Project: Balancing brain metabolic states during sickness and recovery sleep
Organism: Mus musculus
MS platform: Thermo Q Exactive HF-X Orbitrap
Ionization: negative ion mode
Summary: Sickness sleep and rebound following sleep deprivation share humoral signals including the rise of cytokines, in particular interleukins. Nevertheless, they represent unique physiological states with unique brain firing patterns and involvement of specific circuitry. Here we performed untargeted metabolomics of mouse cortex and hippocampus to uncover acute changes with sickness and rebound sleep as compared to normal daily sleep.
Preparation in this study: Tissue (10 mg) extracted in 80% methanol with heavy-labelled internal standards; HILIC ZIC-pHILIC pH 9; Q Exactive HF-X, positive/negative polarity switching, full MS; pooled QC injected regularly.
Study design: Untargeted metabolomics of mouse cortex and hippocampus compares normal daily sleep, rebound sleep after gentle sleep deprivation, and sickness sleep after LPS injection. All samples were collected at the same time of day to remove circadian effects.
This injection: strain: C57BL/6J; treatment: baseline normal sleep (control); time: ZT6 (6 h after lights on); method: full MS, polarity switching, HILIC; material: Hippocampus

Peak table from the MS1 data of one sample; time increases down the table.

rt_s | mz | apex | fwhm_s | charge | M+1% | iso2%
105 | 522.356 | 4.8e5 | 9 | 1 | 24 | -
105 | 490.293 | 3.8e5 | 8 | - | - | -
105 | 580.326 | 3.5e5 | 7 | - | - | -
105 | 433.236 | 3.3e5 | 7 | - | - | -
105 | 137.024 | 3.1e5 | 7 | - | - | -
106 | 582.341 | 3.5e6 | 8 | 1 | 32 | -
106 | 129.092 | 2.6e6 | 19 | - | - | -
106 | 464.278 | 1.4e6 | 7 | 1 | 24 | -
106 | 131.071 | 1.1e6 | 7 | - | - | -
106 | 461.267 | 9.4e5 | 8 | 1 | 19 | -
106 | 208.103 | 8.2e5 | 6 | - | - | -
106 | 206.082 | 7.9e5 | 4 | - | - | -
106 | 180.019 | 6.8e5 | 6 | - | - | -
106 | 170.118 | 6.5e5 | 8 | - | - | -
106 | 214.145 | 6.4e5 | 4 | - | - | -
106 | 152.996 | 5.3e5 | 7 | - | - | -
106 | 419.257 | 4.8e5 | 26 | - | - | -
106 | 417.213 | 4.3e5 | 4 | - | - | -
106 | 252.100 | 3.0e5 | 6 | - | - | -
107 | 237.124 | 3.6e6 | 30 | - | - | -
107 | 494.325 | 2.9e6 | 7 | 1 | 24 | -
107 | 135.045 | 1.1e6 | 6 | - | - | -
107 | 172.098 | 7.9e5 | 4 | - | - | -
107 | 468.249 | 7.5e5 | 7 | - | - | -
107 | 236.106 | 5.2e5 | 4 | - | - | -
107 | 293.150 | 3.9e5 | 3 | - | - | -
107 | 165.056 | 3.9e5 | 6 | - | - | -
107 | 155.071 | 3.3e5 | 17 | - | - | -
108 | 85.029 | 4.3e6 | 4 | - | - | -
108 | 261.134 | 3.0e6 | 4 | - | - | -
108 | 73.029 | 2.7e6 | 17 | - | - | -
108 | 186.113 | 1.7e6 | 3 | - | - | -
108 | 103.040 | 1.5e6 | 4 | - | - | -
108 | 159.103 | 1.0e6 | 4 | - | - | -
108 | 123.021 | 1.0e6 | 7 | - | - | -
108 | 201.113 | 9.4e5 | 4 | - | - | -
108 | 172.134 | 8.7e5 | 3 | - | - | -
108 | 143.071 | 7.4e5 | 16 | - | - | -
108 | 306.076 | 6.4e5 | 15 | - | - | -
108 | 143.035 | 6.0e5 | 4 | - | - | -
108 | 297.134 | 5.7e5 | 4 | - | - | -
108 | 156.066 | 5.5e5 | 4 | - | - | -
108 | 170.082 | 5.4e5 | 4 | - | - | -
108 | 130.051 | 5.3e5 | 6 | - | - | -
108 | 185.082 | 5.2e5 | 10 | - | - | -
108 | 157.050 | 4.4e5 | 10 | - | - | -
108 | 226.108 | 4.0e5 | 3 | - | - | -
108 | 99.045 | 4.0e5 | 36 | - | - | -
108 | 215.092 | 3.7e5 | 12 | - | - | -
108 | 187.061 | 3.4e5 | 11 | - | - | -
108 | 99.009 | 3.3e5 | 15 | - | - | -
109 | 106.041 | 4.4e6 | 10 | 1 | 5 | -
109 | 107.036 | 3.6e6 | 6 | - | - | -
109 | 132.057 | 2.1e6 | 6 | - | - | -
109 | 163.062 | 1.7e6 | 4 | - | - | -
109 | 121.052 | 1.5e6 | 4 | - | - | -
109 | 123.056 | 1.4e6 | 4 | - | - | -
109 | 109.041 | 1.4e6 | 4 | - | - | -
109 | 78.959 | 1.1e6 | 10 | - | - | -
109 | 148.052 | 1.1e6 | 7 | - | - | -
109 | 145.052 | 1.1e6 | 4 | - | - | -
109 | 136.051 | 9.3e5 | 6 | - | - | -
109 | 134.036 | 8.6e5 | 6 | - | - | -
109 | 244.119 | 7.7e5 | 12 | - | - | -
109 | 122.036 | 7.5e5 | 4 | - | - | -
109 | 133.052 | 6.5e5 | 4 | - | - | -
109 | 202.039 | 5.8e5 | 3 | - | - | -
109 | 150.067 | 5.7e5 | 7 | - | - | -
109 | 120.057 | 5.6e5 | 8 | - | - | -
109 | 147.067 | 5.6e5 | 7 | - | - | -
109 | 82.041 | 5.4e5 | 4 | - | - | -
109 | 137.036 | 5.4e5 | 6 | - | - | -
109 | 177.078 | 5.0e5 | 4 | - | - | -
109 | 108.020 | 5.0e5 | 6 | - | - | -
109 | 91.030 | 4.3e5 | 21 | - | - | -
109 | 124.051 | 4.3e5 | 8 | - | - | -
109 | 173.082 | 4.1e5 | 4 | - | - | -
109 | 118.041 | 3.7e5 | 10 | - | - | -
109 | 186.078 | 3.6e5 | 8 | - | - | -
109 | 110.036 | 3.1e5 | 7 | - | - | -
109 | 125.035 | 3.1e5 | 4 | - | - | -
111 | 187.097 | 9.4e5 | 7 | - | - | -
111 | 87.009 | 7.8e5 | 10 | - | - | -
111 | 146.046 | 3.2e5 | 11 | - | - | -
111 | 93.045 | 3.0e5 | 4 | - | - | -
112 | 123.022 | 4.0e6 | 5 | 1 | 3 | -
112 | 169.098 | 3.6e6 | 8 | 1 | 7 | -
112 | 188.093 | 2.0e6 | 7 | 1 | 7 | -
112 | 102.056 | 1.1e6 | 18 | - | - | -
112 | 237.091 | 5.7e5 | 6 | - | - | -
113 | 143.108 | 3.3e6 | 6 | - | - | -
113 | 156.946 | 1.5e6 | 9 | - | - | -
113 | 170.997 | 1.5e6 | 11 | - | - | -
113 | 171.066 | 7.5e5 | 10 | - | - | -
113 | 242.103 | 6.2e5 | 11 | - | - | -
113 | 234.923 | 5.8e5 | 8 | - | - | -
113 | 86.975 | 5.5e5 | 9 | - | - | -
113 | 147.030 | 4.7e5 | 11 | - | - | -
113 | 116.928 | 4.6e5 | 17 | - | - | -
113 | 189.077 | 4.4e5 | 13 | - | - | -
113 | 159.066 | 4.0e5 | 17 | - | - | -
113 | 139.016 | 3.7e5 | 15 | - | - | -
114 | 121.029 | 4.2e6 | 8 | - | - | -
114 | 138.019 | 3.5e6 | 29 | - | - | -
114 | 96.969 | 2.1e6 | 44 | - | - | -
114 | 84.009 | 1.2e6 | 17 | - | - | -
114 | 140.072 | 4.3e5 | 12 | - | - | -
118 | 73.029 | 2.0e6 | 7 | - | - | -
118 | 377.142 | 4.1e5 | 21 | - | - | -
120 | 172.958 | 4.1e5 | 21 | - | - | -
121 | 96.969 | 1.7e6 | 41 | - | - | -
122 | 143.108 | 3.5e6 | 12 | - | - | -
123 | 87.045 | 3.3e6 | 7 | - | - | -
123 | 129.092 | 2.4e6 | 7 | - | - | -
124 | 101.061 | 3.3e6 | 8 | - | - | -
127 | 77.013 | 4.4e6 | 4 | - | - | -
127 | 121.029 | 4.3e6 | 6 | - | - | -
127 | 93.034 | 4.1e6 | 22 | - | - | -
127 | 108.996 | 3.5e5 | 31 | - | - | -
127 | 129.039 | 3.4e5 | 43 | - | - | -
129 | 101.061 | 4.1e6 | 6 | - | - | -
129 | 121.041 | 1.5e6 | 15 | - | - | -
131 | 74.997 | 1.1e6 | 13 | - | - | -
131 | 123.902 | 5.4e5 | 25 | - | - | -
132 | 105.936 | 6.4e5 | 16 | - | - | -
132 | 107.934 | 3.2e5 | 17 | - | - | -
133 | 75.013 | 2.6e6 | 4 | - | - | -
136 | 87.045 | 3.5e6 | 15 | - | - | -
136 | 219.175 | 3.5e6 | 24 | - | - | -
136 | 73.029 | 2.3e6 | 12 | - | - | -
137 | 121.041 | 3.1e6 | 8 | - | - | -
139 | 138.019 | 3.5e6 | 15 | - | - | -
139 | 89.024 | 3.4e6 | 10 | - | - | -
139 | 150.004 | 5.9e5 | 10 | - | - | -
139 | 264.160 | 3.0e5 | 43 | - | - | -
140 | 129.092 | 2.8e6 | 18 | - | - | -
140 | 84.009 | 2.0e6 | 50 | - | - | -
140 | 106.041 | 1.6e6 | 4 | - | - | -
140 | 75.020 | 1.1e6 | 10 | - | - | -
143 | 179.011 | 1.7e6 | 38 | - | - | -
144 | 101.061 | 4.6e6 | 18 | - | - | -
144 | 138.019 | 3.5e6 | 6 | - | - | -
144 | 135.971 | 4.4e5 | 31 | - | - | -
145 | 121.029 | 4.5e6 | 22 | - | - | -
145 | 129.019 | 4.2e5 | 11 | - | - | -
148 | 130.041 | 1.1e6 | 7 | - | - | -
148 | 241.217 | 3.7e5 | 209 | - | - | -
149 | 157.123 | 4.5e6 | 11 | - | - | -
149 | 73.029 | 2.3e6 | 21 | - | - | -
150 | 83.025 | 4.1e6 | 4 | - | - | -
150 | 143.108 | 3.6e6 | 16 | - | - | -
150 | 109.041 | 3.1e6 | 6 | - | - | -
150 | 107.036 | 2.5e6 | 7 | - | - | -
150 | 120.057 | 2.0e6 | 6 | - | - | -
150 | 82.041 | 2.0e6 | 7 | - | - | -
150 | 145.052 | 1.8e6 | 7 | - | - | -
150 | 133.052 | 1.5e6 | 7 | - | - | -
150 | 97.041 | 1.2e6 | 4 | - | - | -
150 | 136.051 | 1.2e6 | 6 | - | - | -
150 | 111.056 | 1.2e6 | 4 | - | - | -
150 | 105.046 | 1.2e6 | 7 | - | - | -
150 | 163.062 | 1.0e6 | 7 | - | - | -
150 | 121.052 | 1.0e6 | 7 | - | - | -
150 | 81.046 | 9.2e5 | 4 | - | - | -
150 | 123.056 | 8.9e5 | 6 | - | - | -
150 | 110.036 | 8.5e5 | 6 | - | - | -
150 | 82.030 | 8.2e5 | 4 | - | - | -
150 | 118.041 | 8.0e5 | 6 | - | - | -
150 | 150.067 | 7.7e5 | 7 | - | - | -
150 | 138.067 | 6.6e5 | 7 | - | - | -
150 | 134.036 | 6.6e5 | 7 | - | - | -
150 | 95.025 | 6.1e5 | 7 | - | - | -
150 | 108.057 | 6.1e5 | 6 | - | - | -
150 | 68.014 | 5.5e5 | 7 | - | - | -
150 | 162.067 | 4.6e5 | 6 | - | - | -
150 | 177.078 | 4.2e5 | 7 | - | - | -
150 | 107.025 | 4.0e5 | 7 | - | - | -
150 | 108.020 | 3.7e5 | 7 | - | - | -
150 | 135.067 | 3.4e5 | 4 | - | - | -
153 | 157.123 | 4.3e6 | 27 | - | - | -
153 | 128.035 | 2.9e6 | 21 | - | - | -
154 | 87.045 | 3.5e6 | 13 | - | - | -
154 | 91.030 | 3.3e6 | 8 | - | - | -
154 | 133.052 | 2.0e6 | 7 | - | - | -
154 | 120.057 | 1.9e6 | 7 | - | - | -
154 | 154.087 | 9.2e5 | 9 | - | - | -
154 | 173.083 | 5.2e5 | 9 | - | - | -
154 | 253.217 | 4.0e5 | 68 | - | - | -
154 | 161.046 | 2.9e5 | 6 | - | - | -
158 | 82.041 | 1.7e6 | 8 | - | - | -
158 | 75.014 | 1.5e6 | 6 | - | - | -
159 | 115.004 | 4.8e5 | 12 | - | - | -
160 | 130.944 | 8.0e5 | 7 | - | - | -
160 | 116.928 | 7.8e5 | 26 | - | - | -
160 | 115.921 | 5.9e5 | 7 | - | - | -
161 | 154.087 | 1.1e6 | 24 | - | - | -
162 | 101.061 | 4.5e6 | 30 | - | - | -
162 | 117.056 | 3.2e6 | 8 | 1 | 4 | -
162 | 143.108 | 3.0e6 | 25 | - | - | -
162 | 166.993 | 1.4e6 | 140 | - | - | -
162 | 524.278 | 1.1e6 | 8 | 1 | 25 | -
162 | 500.278 | 5.9e5 | 18 | - | - | -
162 | 68.014 | 5.7e5 | 7 | - | - | -
162 | 150.004 | 3.8e5 | 7 | - | - | -
162 | 462.299 | 3.0e5 | 16 | 1 | 36 | -
163 | 109.041 | 3.5e6 | 15 | - | - | -
163 | 91.030 | 2.1e6 | 4 | - | - | -
168 | 159.067 | 1.0e6 | 4 | - | - | -
169 | 96.969 | 1.4e6 | 10 | - | - | -
171 | 241.072 | 6.2e5 | 22 | - | - | -
172 | 76.988 | 1.9e6 | 4 | - | - | -
172 | 265.148 | 1.3e6 | 37 | 1 | 15 | -
172 | 325.184 | 8.0e5 | 28 | - | - | -
172 | 239.140 | 5.0e5 | 44 | - | - | -
172 | 71.014 | 4.4e5 | 30 | - | - | -
172 | 297.153 | 4.4e5 | 27 | - | - | -
172 | 119.061 | 4.2e5 | 15 | - | - | -
172 | 293.179 | 3.1e5 | 19 | - | - | -
172 | 110.025 | 3.0e5 | 19 | - | - | -
173 | 133.052 | 2.7e6 | 15 | - | - | -
173 | 248.080 | 2.2e6 | 22 | 2 | 23 | -
173 | 112.985 | 1.6e6 | 33 | - | - | -
173 | 80.965 | 1.1e6 | 7 | - | - | -
173 | 114.936 | 1.0e6 | 49 | - | - | -
173 | 311.168 | 9.0e5 | 29 | 1 | 20 | -
173 | 279.163 | 4.7e5 | 28 | - | - | -
173 | 339.200 | 3.6e5 | 29 | - | - | -
175 | 190.054 | 1.5e6 | 8 | - | - | -
175 | 136.991 | 1.0e6 | 4 | - | - | -
175 | 480.309 | 6.0e5 | 11 | 1 | 27 | -
175 | 116.934 | 4.9e5 | 49 | - | - | -
176 | 87.009 | 3.9e6 | 11 | - | - | -
176 | 82.954 | 3.8e6 | 4 | - | - | -
176 | 208.065 | 3.3e6 | 6 | 1 | 8 | -
176 | 135.945 | 3.1e6 | 16 | - | - | -
176 | 159.067 | 1.5e6 | 8 | - | - | -
176 | 137.940 | 1.2e6 | 18 | - | - | -
176 | 134.060 | 8.3e5 | 8 | - | - | -
176 | 478.294 | 7.7e5 | 9 | 1 | 24 | -
177 | 145.052 | 4.4e6 | 9 | 1 | 7 | -
177 | 92.025 | 4.1e6 | 8 | - | - | -
177 | 120.057 | 3.2e6 | 12 | - | - | -
177 | 163.062 | 3.0e6 | 11 | - | - | -
177 | 130.041 | 2.7e6 | 11 | - | - | -
177 | 136.051 | 2.6e6 | 11 | - | - | -
177 | 76.988 | 2.2e6 | 7 | - | - | -
177 | 111.056 | 2.1e6 | 4 | - | - | -
177 | 105.046 | 2.1e6 | 17 | 1 | 9 | -
177 | 110.036 | 1.6e6 | 11 | - | - | -
177 | 452.278 | 1.6e6 | 4 | 1 | 30 | -
177 | 81.046 | 1.6e6 | 8 | - | - | -
177 | 68.014 | 1.6e6 | 4 | - | - | -
177 | 138.067 | 1.5e6 | 11 | - | - | -
177 | 99.020 | 1.5e6 | 8 | - | - | -
177 | 82.030 | 1.4e6 | 8 | - | - | -
177 | 97.041 | 1.3e6 | 4 | - | - | -
177 | 582.341 | 1.0e6 | 4 | 1 | 27 | -
177 | 95.025 | 1.0e6 | 9 | - | - | -
177 | 85.029 | 1.0e6 | 26 | - | - | -
177 | 584.357 | 9.9e5 | 6 | - | - | -
177 | 104.025 | 9.3e5 | 10 | - | - | -
177 | 96.057 | 9.1e5 | 11 | - | - | -
177 | 108.020 | 9.1e5 | 12 | - | - | -
177 | 65.998 | 8.7e5 | 6 | - | - | -
177 | 116.025 | 8.5e5 | 11 | - | - | -
177 | 69.009 | 8.5e5 | 8 | - | - | -
177 | 437.267 | 7.5e5 | 6 | - | - | -
177 | 241.996 | 7.4e5 | 6 | - | - | -
177 | 80.025 | 6.5e5 | 7 | - | - | -
177 | 93.009 | 5.9e5 | 15 | - | - | -
177 | 165.078 | 5.1e5 | 13 | - | - | -
177 | 114.019 | 5.0e5 | 11 | - | - | -
177 | 164.083 | 5.0e5 | 13 | - | - | -
177 | 84.028 | 4.6e5 | 9 | - | - | -
177 | 98.036 | 4.2e5 | 7 | - | - | -
177 | 138.031 | 3.9e5 | 12 | - | - | -
177 | 112.999 | 3.7e5 | 15 | - | - | -
177 | 67.030 | 3.6e5 | 12 | - | - | -
177 | 461.268 | 3.5e5 | 4 | - | - | -
177 | 97.004 | 3.3e5 | 7 | - | - | -
177 | 96.009 | 3.2e5 | 16 | - | - | -
177 | 451.090 | 3.0e5 | 6 | - | - | -
178 | 143.035 | 2.7e6 | 4 | - | - | -
178 | 435.251 | 2.7e6 | 4 | 1 | 21 | -
178 | 208.074 | 2.6e6 | 3 | - | - | -
178 | 469.100 | 2.4e6 | 4 | 1 | 9 | -
178 | 261.134 | 1.9e6 | 4 | - | - | -
178 | 111.020 | 1.9e6 | 4 | - | - | -
178 | 129.056 | 1.9e6 | 4 | - | - | -
178 | 137.035 | 1.7e6 | 6 | - | - | -
178 | 99.009 | 1.5e6 | 4 | - | - | -
178 | 159.102 | 1.5e6 | 4 | - | - | -
178 | 133.087 | 1.4e6 | 7 | - | - | -
178 | 494.325 | 1.3e6 | 4 | - | - | -
178 | 226.108 | 1.1e6 | 4 | - | - | -
178 | 108.057 | 1.1e6 | 11 | - | - | -
178 | 86.025 | 1.1e6 | 7 | - | - | -
178 | 201.124 | 1.0e6 | 3 | - | - | -
178 | 156.066 | 9.4e5 | 3 | - | - | -
178 | 122.072 | 9.1e5 | 4 | - | - | -
178 | 170.082 | 8.7e5 | 3 | - | - | -
178 | 152.046 | 7.9e5 | 7 | - | - | -
178 | 98.025 | 7.9e5 | 15 | - | - | -
178 | 231.135 | 7.5e5 | 6 | - | - | -
178 | 468.104 | 7.2e5 | 4 | - | - | -
178 | 308.163 | 7.1e5 | 4 | - | - | -
178 | 220.065 | 5.6e5 | 4 | - | - | -
178 | 88.048 | 5.5e5 | 7 | - | - | -
178 | 131.035 | 5.4e5 | 7 | - | - | -
178 | 100.040 | 5.4e5 | 31 | - | - | -
178 | 93.046 | 4.8e5 | 4 | - | - | -
178 | 106.049 | 4.7e5 | 10 | - | - | -
178 | 177.042 | 4.1e5 | 10 | - | - | -
178 | 155.071 | 4.0e5 | 9 | - | - | -
178 | 127.040 | 3.9e5 | 9 | - | - | -
178 | 188.093 | 3.9e5 | 7 | - | - | -
178 | 167.002 | 3.9e5 | 6 | - | - | -
178 | 273.091 | 3.9e5 | 6 | - | - | -
178 | 94.030 | 3.8e5 | 11 | - | - | -
178 | 157.050 | 3.5e5 | 24 | - | - | -
178 | 149.035 | 3.0e5 | 10 | - | - | -
178 | 155.036 | 2.9e5 | 12 | - | - | -
179 | 130.051 | 3.3e6 | 4 | - | - | -
179 | 111.009 | 2.1e6 | 4 | - | - | -
179 | 152.534 | 1.8e6 | 4 | - | - | -
179 | 134.047 | 1.8e6 | 4 | - | - | -
179 | 236.005 | 1.6e6 | 4 | - | - | -
179 | 251.104 | 1.0e6 | 6 | - | - | -
179 | 306.076 | 1.0e6 | 3 | - | - | -
179 | 151.051 | 9.9e5 | 7 | - | - | -
179 | 771.930 | 8.8e5 | 3 | 2 | 63 | -
179 | 101.024 | 8.6e5 | 65 | - | - | -
179 | 89.017 | 8.4e5 | 4 | - | - | -
179 | 131.071 | 7.9e5 | 6 | - | - | -
179 | 770.924 | 6.5e5 | 4 | - | - | -
179 | 241.083 | 5.6e5 | 6 | - | - | -
179 | 78.959 | 5.4e5 | 35 | - | - | -
179 | 88.040 | 5.2e5 | 11 | - | - | -
179 | 83.014 | 4.4e5 | 4 | - | - | -
179 | 103.999 | 3.4e5 | 8 | - | - | -
180 | 133.052 | 4.4e6 | 6 | - | - | -
180 | 147.067 | 3.6e6 | 8 | - | - | -
180 | 159.067 | 3.0e6 | 4 | - | - | -
180 | 186.078 | 2.3e6 | 11 | 1 | 19 | -
180 | 150.067 | 2.0e6 | 11 | - | - | -
180 | 177.078 | 1.5e6 | 8 | - | - | -
180 | 213.089 | 1.4e6 | 8 | - | - | -
180 | 149.047 | 1.1e6 | 8 | - | - | -
180 | 134.072 | 1.1e6 | 8 | - | - | -
180 | 202.073 | 1.0e6 | 6 | - | - | -
180 | 174.078 | 1.0e6 | 8 | - | - | -
180 | 88.012 | 9.9e5 | 6 | - | - | -
180 | 161.083 | 9.3e5 | 8 | - | - | -
180 | 190.073 | 9.0e5 | 8 | - | - | -
180 | 252.100 | 8.0e5 | 7 | - | - | -
180 | 162.078 | 7.9e5 | 12 | - | - | -
180 | 146.036 | 7.5e5 | 8 | - | - | -
180 | 94.041 | 6.6e5 | 7 | - | - | -
180 | 201.089 | 6.6e5 | 8 | - | - | -
180 | 66.010 | 6.4e5 | 9 | - | - | -
180 | 237.089 | 6.0e5 | 6 | - | - | -
180 | 201.078 | 5.9e5 | 7 | - | - | -
180 | 151.062 | 5.8e5 | 8 | - | - | -
180 | 199.074 | 5.8e5 | 7 | - | - | -
180 | 183.067 | 5.8e5 | 7 | - | - | -
180 | 196.063 | 5.8e5 | 7 | - | - | -
180 | 215.104 | 5.2e5 | 7 | - | - | -
180 | 243.100 | 4.9e5 | 7 | - | - | -
180 | 191.094 | 4.4e5 | 9 | - | - | -
180 | 166.062 | 4.1e5 | 7 | - | - | -
180 | 226.084 | 3.9e5 | 9 | - | - | -
180 | 123.020 | 3.4e5 | 12 | - | - | -
180 | 176.083 | 3.4e5 | 9 | - | - | -
180 | 142.041 | 3.4e5 | 13 | - | - | -
180 | 226.073 | 3.2e5 | 10 | - | - | -
180 | 110.044 | 3.2e5 | 11 | - | - | -
180 | 241.120 | 3.1e5 | 7 | - | - | -
181 | 145.052 | 4.1e6 | 4 | - | - | -
181 | 134.036 | 3.7e6 | 8 | - | - | -
181 | 157.052 | 3.5e6 | 7 | - | - | -
181 | 171.067 | 3.4e6 | 3 | - | - | -
181 | 148.052 | 3.4e6 | 3 | - | - | -
181 | 122.036 | 2.3e6 | 3 | - | - | -
181 | 118.041 | 2.3e6 | 3 | - | - | -
181 | 124.051 | 2.2e6 | 13 | - | - | -
181 | 173.083 | 2.1e6 | 3 | - | - | -
181 | 148.063 | 2.1e6 | 4 | - | - | -
181 | 172.063 | 1.9e6 | 3 | - | - | -
181 | 175.062 | 1.9e6 | 7 | - | - | -
181 | 198.078 | 1.6e6 | 3 | - | - | -
181 | 146.072 | 1.6e6 | 6 | - | - | -
181 | 144.057 | 1.6e6 | 8 | - | - | -
181 | 225.089 | 1.4e6 | 4 | - | - | -
181 | 135.067 | 1.3e6 | 11 | - | - | -
181 | 189.078 | 1.3e6 | 6 | - | - | -
181 | 200.094 | 1.3e6 | 7 | - | - | -
181 | 162.067 | 1.2e6 | 11 | - | - | -
181 | 161.047 | 1.2e6 | 3 | - | - | -
181 | 158.072 | 1.1e6 | 6 | - | - | -
181 | 90.010 | 1.1e6 | 11 | - | - | -
